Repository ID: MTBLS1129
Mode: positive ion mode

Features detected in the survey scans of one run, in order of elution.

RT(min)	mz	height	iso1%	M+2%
6.80	528.271	4.3e3	38	-
6.80	394.271	1.9e4	24	-
6.80	355.282	1.5e4	-	-
6.80	264.644	7.6e3	-	-
6.80	507.329	6.6e3	-	-
6.80	558.354	4.6e3	-	-
6.81	255.942	6.1e3	-	-
6.81	560.380	5.7e3	33	-
6.81	502.374	8.4e3	24	-
6.81	115.963	7.9e3	-	-
6.81	413.269	5.2e3	-	-
6.82	128.018	5.6e3	-	-
6.83	507.268	7.0e3	-	-
6.83	463.302	6.6e3	-	-
6.83	458.345	4.4e3	24	-
6.83	313.272	9.8e3	-	-
6.83	523.234	7.3e3	-	-
6.83	419.275	6.7e3	29	-
6.83	400.273	5.9e3	-	-
6.84	472.398	1.6e4	26	-
6.84	375.250	6.7e3	-	-
6.84	360.362	1.5e4	26	-
6.85	452.530	2.2e4	-	-
6.85	280.300	6.4e3	24	-
6.85	470.232	3.9e3	-	-
6.85	245.635	3.2e4	24	-
6.85	447.217	1.4e4	17	-
6.85	217.101	5.2e3	-	-
6.85	431.252	3.8e3	-	-
6.86	574.387	1.9e4	31	-
6.86	391.283	7.6e3	-	-
6.86	516.354	5.2e3	26	-
6.86	262.120	5.1e3	-	-
6.86	428.747	2.7e4	19	-
6.86	496.370	8.5e3	-	-
6.86	428.851	8.1e3	-	-
6.86	596.368	5.0e3	-	-
6.86	346.268	5.0e3	-	-
6.86	429.860	4.9e3	-	-
6.86	306.668	3.9e3	-	-
